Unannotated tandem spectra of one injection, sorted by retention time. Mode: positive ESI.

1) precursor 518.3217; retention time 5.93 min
86.0953; 4080 | 147.0798; 3201 | 175.0904; 3359 | 175.1457; 3440 | 181.0860; 4961 | 184.0771; 2959 | 190.0944; 3679 | 200.1731; 4160 | 240.9843; 3760 | 250.1803; 3840 | 263.0393; 3279 | 284.0216; 2800 | 289.2171; 3279 | 290.1513; 4319 | 293.1335; 2720 | 296.3157; 3201 | 303.1090; 3440 | 313.2737; 3201 | 328.1960; 3999 | 338.3000; 3440 | 343.1497; 4641 | 360.6842; 3359 | 406.1192; 3760 | 444.6900; 3040 | 451.4850; 3120 | 458.2251; 2720 | 459.2423; 4961 | 473.2430; 3201 | 483.3909; 3120 | 485.2467; 3999 | 495.2007; 2881 | 497.3121; 3201 | 498.9901; 3679 | 507.5074; 3601 | 515.3502; 3521 | 518.3230; 10000

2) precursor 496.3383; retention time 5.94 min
92.9074; 607 | 104.1063; 2173 | 126.0026; 692 | 138.0802; 522 | 166.0877; 558 | 184.0734; 4321 | 185.0763; 1177 | 197.0842; 583 | 199.1277; 692 | 207.1209; 704 | 223.1009; 546 | 250.1344; 692 | 268.0629; 461 | 284.2630; 631 | 291.2229; 558 | 292.1842; 631 | 313.2845; 583 | 327.1340; 486 | 358.1956; 473 | 377.1787; 570 | 401.1645; 595 | 401.2481; 583 | 401.6705; 510 | 419.1930; 486 | 437.1893; 522 | 443.1898; 534 | 452.2165; 668 | 453.2321; 740 | 454.6644; 558 | 455.2583; 679 | 460.2028; 473 | 475.4175; 716 | 478.3172; 728 | 479.3330; 486 | 494.3344; 473 | 496.3395; 10000

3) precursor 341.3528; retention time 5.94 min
103.1253; 1117 | 106.0440; 1144 | 127.0137; 627 | 127.1124; 1063 | 129.0594; 1226 | 155.1448; 1389 | 163.0744; 954 | 173.1065; 1035 | 176.1526; 1172 | 186.2204; 1090 | 203.0140; 1090 | 227.9541; 1254 | 228.0502; 1008 | 240.2254; 954 | 244.1625; 627 | 262.2818; 1307 | 275.1955; 817 | 295.1597; 1199 | 296.2267; 954 | 296.2957; 9946 | 297.2977; 4387 | 297.3438; 463 | 298.3220; 1226 | 299.2387; 1226 | 301.8949; 735 | 323.2211; 1335 | 324.3162; 845 | 327.0764; 1199 | 339.1823; 654 | 339.2225; 1035 | 339.2779; 2125 | 339.3544; 1117 | 341.3533; 10000

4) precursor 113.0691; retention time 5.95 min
75.9617; 4712 | 82.0147; 1731 | 86.0605; 9614 | 98.0058; 5190 | 113.0700; 10000

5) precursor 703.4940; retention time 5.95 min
183.1177; 1469 | 203.0962; 1587 | 221.1974; 1587 | 279.2321; 1904 | 293.1540; 1627 | 303.1853; 2024 | 309.1116; 1786 | 315.9255; 2581 | 317.1958; 1587 | 323.1818; 1746 | 349.1925; 1904 | 371.2115; 1587 | 372.1486; 1469 | 379.2519; 1786 | 380.1898; 2341 | 399.3341; 1825 | 473.3599; 1786 | 475.1920; 1666 | 516.3318; 2063 | 531.3945; 2222 | 563.3587; 1904 | 565.0358; 1666 | 569.2133; 1587 | 576.0715; 1548 | 581.4880; 2142 | 591.3082; 1587 | 618.4891; 1786 | 621.2819; 1865 | 649.3434; 1469 | 675.8823; 1825 | 681.0524; 1746 | 693.3202; 1627 | 700.4028; 2620 | 701.3428; 1508 | 701.4210; 2380 | 703.4965; 10000

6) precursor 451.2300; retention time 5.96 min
155.0928; 1216 | 187.1008; 894 | 214.9563; 992 | 259.9133; 1141 | 261.1750; 819 | 279.2088; 1116 | 280.1168; 1216 | 281.1663; 1216 | 293.0926; 1266 | 293.2050; 1042 | 305.0478; 1166 | 313.2684; 968 | 323.1424; 1141 | 339.1273; 1017 | 344.2005; 1191 | 349.1729; 819 | 350.2487; 943 | 351.1203; 2010 | 369.1566; 844 | 370.2771; 1141 | 371.1659; 1191 | 372.1586; 918 | 373.2183; 819 | 387.1279; 844 | 389.3342; 1116 | 393.0673; 894 | 397.1908; 1141 | 401.1724; 1166 | 406.2114; 1340 | 411.1529; 1092 | 417.6714; 1638 | 419.1929; 1340 | 425.9470; 1439 | 426.2139; 2184 | 428.0759; 869 | 451.2282; 10000

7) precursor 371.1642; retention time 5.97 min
107.0664; 1085 | 116.1028; 1144 | 119.0552; 1807 | 121.1060; 1385 | 122.1083; 1355 | 160.1440; 1115 | 165.0129; 422 | 181.0512; 331 | 185.1499; 903 | 223.0916; 1597 | 227.0601; 1205 | 257.8652; 1115 | 263.2426; 1175 | 266.0737; 753 | 268.2616; 1024 | 270.2752; 753 | 272.2767; 1054 | 282.2880; 1024 | 297.1003; 753 | 303.3272; 1506 | 309.0241; 1235 | 309.1765; 903 | 329.2201; 934 | 336.3202; 903 | 337.3276; 602 | 344.9500; 994 | 347.2032; 1115 | 352.2542; 1085 | 353.2625; 632 | 354.3364; 994 | 355.0518; 452 | 358.7152; 542 | 369.2330; 1656 | 369.3362; 663 | 369.3629; 1265 | 371.1609; 10000

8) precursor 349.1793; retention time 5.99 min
97.1021; 2405 | 99.0462; 2279 | 109.0657; 2595 | 119.0812; 1898 | 127.1459; 2595 | 146.1045; 2532 | 150.9692; 2532 | 153.0461; 2279 | 157.1030; 2152 | 161.1270; 2595 | 193.0176; 2089 | 217.1634; 2279 | 219.1345; 2216 | 224.2545; 2659 | 233.7467; 1962 | 242.2827; 2025 | 244.1499; 2216 | 261.0688; 3291 | 263.1360; 2025 | 264.3213; 2913 | 270.2522; 2341 | 278.8831; 3037 | 293.1913; 1836 | 301.0901; 2152 | 301.6909; 3101 | 309.0834; 2216 | 310.7185; 1836 | 331.2005; 2341 | 333.1978; 2913 | 333.2777; 2974 | 347.1206; 2468 | 347.2994; 2152 | 349.1761; 10000

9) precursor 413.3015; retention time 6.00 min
84.0791; 3277 | 88.0738; 4200 | 90.9736; 3696 | 115.0721; 3445 | 119.0790; 4117 | 134.1172; 3109 | 153.1224; 3528 | 175.1061; 9408 | 181.1608; 4453 | 185.0907; 8821 | 203.0959; 3864 | 227.0600; 3864 | 238.1521; 3109 | 254.1577; 3277 | 275.1128; 3277 | 276.9037; 3949 | 278.2656; 3192 | 296.2950; 3360 | 297.3024; 3277 | 308.0633; 3277 | 313.2971; 4368 | 320.1745; 5376 | 335.3250; 4285 | 349.3187; 3277 | 364.1864; 3781 | 371.1656; 10000 | 372.1613; 5712 | 373.1989; 3024 | 377.3172; 3781 | 387.1825; 3192 | 389.1613; 4789 | 394.3497; 3445 | 410.7647; 7984 | 411.2535; 4200 | 411.3826; 3864 | 413.3032; 3024

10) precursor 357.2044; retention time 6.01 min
90.9793; 3757 | 93.0723; 2539 | 95.0959; 1879 | 99.0739; 2133 | 103.0042; 1675 | 105.0326; 1827 | 107.0685; 2133 | 108.0730; 2690 | 109.1001; 2385 | 148.9890; 1675 | 159.1287; 1827 | 209.2013; 2944 | 214.1639; 1726 | 229.0725; 3147 | 231.1905; 2539 | 241.9857; 2996 | 242.1033; 2588 | 256.2612; 1929 | 257.1600; 2639 | 257.1886; 3298 | 258.1475; 5078 | 269.2494; 1726 | 275.2581; 1980 | 293.1777; 2030 | 296.2979; 2385 | 307.1843; 3047 | 311.3044; 2030 | 335.1831; 2539 | 337.2692; 2234 | 338.3473; 1929 | 339.3379; 2183 | 355.2017; 1980 | 355.2467; 1726 | 355.2842; 1879 | 355.3799; 2842 | 357.2047; 10000

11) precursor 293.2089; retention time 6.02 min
92.0428; 375 | 111.0772; 1937 | 179.0683; 2125 | 209.0833; 2063 | 210.0018; 3000 | 220.9549; 2937 | 227.1380; 3250 | 236.0391; 2438 | 236.1369; 3374 | 272.1257; 3875 | 275.1921; 3313 | 275.2383; 2375 | 278.7072; 1438 | 280.0003; 1375 | 291.1855; 4375 | 293.2053; 10000

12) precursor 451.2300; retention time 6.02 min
87.0409; 978 | 181.1770; 1262 | 201.1479; 1356 | 211.1302; 1230 | 225.0058; 1136 | 229.2140; 1545 | 239.2061; 1324 | 249.1414; 1703 | 255.1671; 1672 | 283.1708; 1010 | 304.8741; 1356 | 323.1281; 1514 | 334.1644; 1514 | 334.2807; 1609 | 339.1638; 1483 | 360.1744; 1072 | 366.1287; 1483 | 371.1559; 2113 | 372.1821; 1167 | 381.1701; 2240 | 383.0921; 1356 | 385.1854; 1199 | 388.1812; 978 | 394.2353; 1041 | 405.1658; 1703 | 413.2971; 1294 | 429.1835; 1230 | 430.1978; 2397 | 432.3207; 1041 | 449.0667; 1010 | 449.2016; 1104 | 449.2710; 2649 | 449.3465; 1388 | 449.3730; 1545 | 449.7160; 1262 | 451.2277; 10000

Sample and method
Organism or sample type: Homo sapiens
Acquired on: maXis
Study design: Skin molecules were sampled by swabbing the hands of volunteers and their mobile phones to test whether traces of a person can be detected on objects. Runs cover several hand samples per volunteer plus one phone sample.
Run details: extract: ethanol-water (1:1); method: C18 reverse phase, ESI positive, maXis; material: hand skin swab; clinical group: healthy
Dataset: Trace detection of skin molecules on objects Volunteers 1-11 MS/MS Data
